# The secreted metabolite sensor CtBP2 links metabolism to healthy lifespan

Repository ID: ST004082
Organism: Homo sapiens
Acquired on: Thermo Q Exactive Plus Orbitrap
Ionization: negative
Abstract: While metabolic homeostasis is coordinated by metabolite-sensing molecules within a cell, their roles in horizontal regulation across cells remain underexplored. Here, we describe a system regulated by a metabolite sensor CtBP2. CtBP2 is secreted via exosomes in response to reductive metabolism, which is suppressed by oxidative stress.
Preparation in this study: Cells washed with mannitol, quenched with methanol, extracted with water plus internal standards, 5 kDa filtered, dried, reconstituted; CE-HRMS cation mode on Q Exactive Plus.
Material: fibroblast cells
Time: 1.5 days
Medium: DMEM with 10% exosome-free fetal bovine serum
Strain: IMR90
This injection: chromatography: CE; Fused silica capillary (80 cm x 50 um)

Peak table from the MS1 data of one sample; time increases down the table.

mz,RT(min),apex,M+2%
680.035,1.04,1.1e4,-
78.959,1.04,4.5e3,-
683.009,1.05,4.5e3,-
78.959,1.56,1.5e5,-
176.936,1.58,2.3e4,-
108.996,1.59,2.4e4,-
76.970,1.59,1.0e4,-
96.960,1.59,5.0e3,-
96.960,1.62,4.6e3,-
76.970,1.64,1.1e4,-
176.936,1.66,2.7e4,-
75.562,1.67,1.7e4,-
94.981,1.69,3.5e4,-
76.970,1.69,1.3e4,-
98.974,1.69,5.5e3,-
174.947,1.70,3.2e4,-
96.960,1.72,6.2e3,-
555.994,1.73,5.7e3,-
108.996,1.74,2.9e4,-
96.960,1.76,8.3e3,-
96.968,1.76,4.8e3,-
94.981,1.77,3.8e4,-
158.925,1.77,7.7e3,-
144.992,1.77,4.9e3,-
339.200,1.77,4.6e3,-
174.947,1.78,3.5e4,-
108.996,1.78,3.3e4,-
176.936,1.78,3.0e4,-
207.012,1.78,4.5e3,-
94.981,1.79,3.7e4,-
76.970,1.80,1.5e4,-
512.822,1.83,2.9e4,-
73.029,1.85,9.2e3,-
76.970,1.86,1.4e4,-
80.963,1.87,4.5e3,-
75.562,1.89,1.7e4,-
254.913,1.89,8.2e3,-
96.968,1.89,4.9e3,-
98.974,1.90,5.7e3,-
94.981,1.92,4.0e4,-
108.996,1.92,3.2e4,-
76.970,1.92,1.4e4,-
244.985,1.92,5.6e3,-
158.925,1.93,9.3e3,-
176.936,1.96,3.0e4,-
572.789,1.96,6.0e3,-
423.161,1.99,4.7e3,-
94.981,2.00,4.0e4,-
108.996,2.00,3.3e4,-
414.845,2.00,9.0e3,-
98.974,2.00,6.2e3,-
409.145,2.02,5.4e3,-
334.879,2.04,2.0e4,-
682.015,2.04,1.9e4,-
555.994,2.04,5.8e3,-
608.836,2.04,5.6e3,-
108.996,2.05,3.5e4,-
432.856,2.05,1.3e4,-
76.970,2.06,1.5e4,-
236.903,2.07,1.4e4,-
610.800,2.10,3.7e4,-
586.854,2.10,2.0e4,-
75.562,2.10,1.9e4,-
108.996,2.12,3.4e4,-
76.970,2.12,1.4e4,-
94.981,2.13,4.3e4,-
352.890,2.14,6.6e3,-
314.905,2.17,5.5e3,-
94.981,2.18,4.1e4,-
73.029,2.18,1.2e4,-
166.066,2.18,4.7e3,-
176.936,2.20,3.3e4,-
76.970,2.20,1.7e4,-
98.974,2.20,7.0e3,-
390.900,2.21,7.1e4,-
194.988,2.21,5.6e3,-
174.947,2.22,3.6e4,-
76.970,2.23,1.6e4,-
412.882,2.23,7.6e3,-
96.960,2.24,7.9e3,-
394.846,2.25,4.5e3,-
98.974,2.30,5.8e3,-
555.994,2.30,4.7e3,-
176.936,2.30,3.1e4,-
194.946,2.31,2.0e5,-
292.923,2.31,1.2e5,-
75.562,2.31,1.8e4,-
158.925,2.31,8.5e3,-
488.877,2.32,3.4e4,-
76.970,2.32,1.5e4,-
216.928,2.32,7.4e3,-
510.859,2.32,7.3e3,-
858.720,2.34,6.6e3,-
744.852,2.35,2.9e5,-
157.994,2.35,2.3e5,8
408.911,2.35,1.4e5,17
310.934,2.35,6.5e4,25
686.810,2.35,4.5e4,68
588.834,2.35,3.8e4,33
156.988,2.35,3.2e4,-
172.986,2.35,2.2e4,-
336.971,2.35,1.8e4,-
156.971,2.35,1.5e4,-
350.869,2.35,1.2e4,-
564.893,2.35,1.1e4,-
448.846,2.35,1.1e4,-
156.997,2.35,5.6e3,-
393.883,2.35,5.3e3,-
682.841,2.35,4.9e3,-
648.873,2.36,2.4e5,-
550.878,2.36,7.0e4,-
884.764,2.36,6.3e4,-
784.787,2.36,5.3e4,-
141.017,2.36,4.6e4,-
882.765,2.36,4.3e4,-
650.852,2.36,3.6e4,-
552.876,2.36,3.6e4,-
722.786,2.36,2.4e4,-
434.947,2.36,2.1e4,-
724.785,2.36,2.1e4,-
156.994,2.36,1.9e4,-
746.831,2.36,1.9e4,-
748.830,2.36,1.7e4,-
820.764,2.36,1.5e4,-
466.916,2.36,1.5e4,-
238.994,2.36,1.2e4,-
157.010,2.36,8.3e3,-
156.986,2.36,6.0e3,-
158.970,2.36,1.1e5,9
428.856,2.36,9.1e4,-
452.901,2.36,5.6e4,40
526.833,2.36,5.6e4,-
648.855,2.36,5.2e4,-
354.924,2.36,5.2e4,26
624.810,2.36,3.8e4,62
430.854,2.36,3.0e4,-
155.002,2.36,2.6e4,-
528.831,2.36,2.4e4,-
156.987,2.36,1.8e4,-
490.876,2.36,1.4e4,-
492.855,2.36,1.3e4,-
296.901,2.36,1.2e4,-
760.743,2.36,1.2e4,-
468.810,2.36,1.1e4,-
294.921,2.36,1.1e4,-
588.852,2.36,9.5e3,-
584.865,2.36,7.6e3,-
778.013,2.36,6.9e3,-
664.745,2.36,5.8e3,-
258.945,2.36,5.8e3,-
330.879,2.37,1.2e5,30
94.981,2.37,1.9e4,-
388.911,2.37,1.5e4,-
394.878,2.37,1.4e4,-
196.945,2.37,1.1e4,-
430.836,2.37,9.6e3,-
296.882,2.37,8.7e3,-
181.072,2.37,8.6e3,-
386.846,2.37,7.5e3,-
426.867,2.37,6.7e3,-
468.791,2.37,5.1e3,-
236.861,2.38,1.9e4,-
328.890,2.38,9.3e3,-
370.814,2.38,8.9e3,-
408.856,2.38,8.1e3,-
332.858,2.38,8.0e3,-
334.838,2.38,7.3e3,-
310.812,2.38,6.6e3,-
350.824,2.38,5.7e3,-
214.937,2.38,5.6e3,-
506.747,2.38,4.9e3,-
160.949,2.39,3.3e4,-
308.814,2.39,2.1e4,-
192.957,2.39,1.7e4,-
272.838,2.39,1.6e4,-
406.791,2.39,1.6e4,-
310.880,2.39,1.4e4,-
234.900,2.39,9.7e3,-
270.858,2.39,9.3e3,-
366.846,2.39,9.0e3,-
116.959,2.39,6.5e3,-
408.770,2.39,5.5e3,-
238.859,2.39,4.9e3,-
408.789,2.39,4.7e3,-
372.794,2.39,4.6e3,-
464.823,2.39,4.5e3,-
274.836,2.39,4.5e3,-
75.562,2.40,1.6e4,-
504.768,2.40,1.2e4,-
152.936,2.40,8.9e3,-
190.892,2.40,8.5e3,-
234.882,2.40,6.1e3,-
306.825,2.40,5.9e3,-
542.723,2.40,4.9e3,-
94.981,2.41,3.5e4,-
268.869,2.41,8.8e3,-
252.848,2.41,8.3e3,-
348.835,2.41,6.3e3,-
370.833,2.41,5.0e3,-
580.679,2.41,4.9e3,-
232.902,2.42,6.9e4,-
368.835,2.42,2.3e4,-
196.926,2.42,1.8e4,-
76.970,2.42,1.0e4,-
150.947,2.42,6.5e3,-
386.791,2.42,5.5e3,-
176.936,2.42,1.2e4,-
134.925,2.42,5.5e3,-
194.937,2.43,5.4e3,-
108.996,2.44,2.6e4,-
230.913,2.45,1.4e4,-
640.700,2.45,5.4e3,-
154.947,2.46,6.5e3,-
94.981,2.49,3.4e4,-
94.981,2.50,3.4e4,-
76.970,2.50,1.4e4,-
108.996,2.51,2.7e4,-
75.562,2.51,1.7e4,-
98.974,2.51,5.4e3,-
602.744,2.52,6.7e3,-
232.902,2.55,4.3e4,-
682.015,2.55,1.8e4,-
564.788,2.55,9.4e3,-
94.981,2.56,3.6e4,-
108.996,2.56,2.7e4,-
662.766,2.59,5.0e3,-
110.985,2.60,1.0e4,-
174.947,2.64,3.3e4,-
75.562,2.64,1.6e4,-
76.970,2.64,1.6e4,-
526.833,2.66,1.5e4,-
156.991,2.68,4.4e4,-
76.970,2.68,1.5e4,-
154.947,2.68,4.7e3,-
390.900,2.71,3.5e4,-
488.877,2.71,1.2e4,-
624.810,2.71,1.1e4,-
194.946,2.72,1.8e5,-
292.923,2.72,8.2e4,-
108.996,2.72,3.1e4,-
176.936,2.72,2.3e4,-
76.970,2.72,1.6e4,-
236.903,2.72,1.0e4,-
512.822,2.73,7.4e3,-
254.913,2.73,6.8e3,-
94.981,2.74,3.6e4,-
176.936,2.74,2.6e4,-
158.925,2.74,6.5e3,-
305.023,2.76,2.2e5,-
387.026,2.76,1.4e5,-
282.958,2.76,1.1e5,-
345.015,2.76,9.9e4,-
364.961,2.76,9.1e4,-
328.984,2.76,6.8e4,-
410.987,2.76,5.7e4,-
446.964,2.76,5.2e4,-
386.942,2.76,2.7e4,-
368.977,2.76,2.2e4,-
468.945,2.76,2.1e4,-
286.974,2.76,1.8e4,-
424.898,2.76,1.0e4,-
258.987,2.76,7.6e3,-
494.969,2.76,4.5e3,-
178.973,2.77,1.3e5,2
181.009,2.77,1.2e5,-
263.012,2.77,9.0e4,-
260.976,2.77,7.5e4,-
246.981,2.77,6.5e4,-
99.006,2.77,3.3e4,-
200.954,2.77,3.2e4,-
298.931,2.77,3.0e4,-
342.979,2.77,2.5e4,-
142.996,2.77,2.2e4,-
380.934,2.77,2.2e4,-
238.994,2.77,1.9e4,-
320.997,2.77,1.7e4,-
204.970,2.77,1.7e4,-
342.895,2.77,1.7e4,-
322.950,2.77,1.6e4,-
352.945,2.77,1.2e4,-
402.916,2.77,1.2e4,-
360.989,2.77,1.1e4,-
278.986,2.77,1.0e4,-
426.961,2.77,9.5e3,-
440.872,2.77,7.0e3,-
388.922,2.77,6.8e3,-
224.999,2.77,6.7e3,-
306.919,2.77,6.4e3,-
113.022,2.77,6.4e3,-
360.935,2.77,4.6e3,-
418.890,2.77,4.5e3,-
762.039,2.77,4.4e3,-
260.892,2.78,2.4e4,-
176.984,2.78,1.9e4,-
240.947,2.78,1.4e4,-
182.988,2.78,1.2e4,-
224.916,2.78,1.2e4,-
320.913,2.78,1.1e4,-
278.932,2.78,1.0e4,-
144.975,2.78,1.0e4,-
206.950,2.78,9.4e3,-
276.949,2.78,8.9e3,-
300.885,2.78,5.2e3,-
380.851,2.78,5.0e3,-
402.833,2.78,4.4e3,-
156.991,2.79,5.4e4,-
238.910,2.79,1.5e4,-
358.869,2.79,9.6e3,-
158.944,2.79,9.4e3,-
136.962,2.79,8.2e3,-
276.866,2.79,7.3e3,-
236.921,2.79,6.6e3,-
478.828,2.79,5.1e3,-
336.887,2.80,1.6e4,-
214.939,2.80,1.5e4,-
176.936,2.80,1.1e4,-
456.846,2.80,7.8e3,-
240.890,2.80,5.2e3,-
198.918,2.80,4.9e3,-
294.906,2.80,4.6e3,-
216.928,2.81,5.1e4,-
472.820,2.81,5.9e3,-
134.973,2.81,5.7e3,-
314.905,2.82,2.2e4,-
76.970,2.82,1.4e4,-
434.864,2.82,1.0e4,-
196.926,2.82,4.8e3,-
532.841,2.83,6.5e3,-
592.779,2.83,4.8e3,-
154.947,2.84,4.9e3,-
232.902,2.86,1.6e4,-
352.861,2.86,9.5e3,-
450.838,2.86,6.9e3,-
176.936,2.87,2.2e4,-
76.970,2.87,1.4e4,-
548.815,2.87,6.7e3,-
94.981,2.87,3.8e4,-
75.562,2.87,1.8e4,-
330.879,2.88,9.6e3,-
412.882,2.94,1.5e4,-
428.856,2.95,8.3e3,-
76.970,2.96,1.5e4,-
510.859,2.99,9.9e3,-
254.913,2.99,6.1e3,-
94.981,3.00,4.0e4,-
176.936,3.00,2.4e4,-
526.833,3.00,6.8e3,-
158.925,3.00,6.8e3,-
608.836,3.00,5.5e3,-
98.974,3.00,5.4e3,-
217.003,3.02,1.0e5,-
254.959,3.02,1.4e4,-
194.938,3.02,9.0e3,-
189.008,3.02,8.3e3,-
152.927,3.02,5.0e3,-
146.998,3.02,4.9e3,-
132.982,3.02,4.7e3,-
330.870,3.03,1.2e4,-
214.883,3.03,9.4e3,-
428.847,3.03,7.6e3,-
682.015,3.04,1.8e4,-
221.025,3.04,8.1e3,-
292.915,3.05,6.8e3,-
76.970,3.06,1.6e4,-
108.996,3.08,3.2e4,-
292.923,3.10,8.6e4,-
76.970,3.10,1.5e4,-
390.900,3.11,3.3e4,-
488.877,3.11,1.4e4,-
334.879,3.11,7.3e3,-
159.015,3.14,8.8e4,15
236.992,3.14,5.2e4,-
178.960,3.14,4.8e4,-
276.937,3.14,2.6e4,14
343.037,3.14,2.2e4,31
320.972,3.14,2.1e4,-
258.926,3.14,1.9e4,13
173.030,3.14,1.4e4,18
157.036,3.14,1.2e4,-
160.016,3.14,1.1e4,-
214.927,3.14,1.1e4,-
278.961,3.14,7.5e3,28
294.982,3.14,7.1e3,-
259.016,3.14,6.8e3,-
273.032,3.14,6.4e3,-
322.969,3.14,5.2e3,-
372.883,3.14,4.8e3,-
198.905,3.15,2.7e4,13
301.026,3.15,1.9e4,32
194.982,3.15,1.4e4,-
152.971,3.15,9.0e3,-
239.982,3.15,8.2e3,-
260.963,3.15,6.2e3,-
358.927,3.15,5.1e3,-
238.981,3.16,6.5e4,17
256.937,3.16,1.5e4,18
131.020,3.16,8.9e3,-
180.958,3.16,8.5e3,-
150.965,3.16,7.3e3,-
194.940,3.16,6.6e3,-
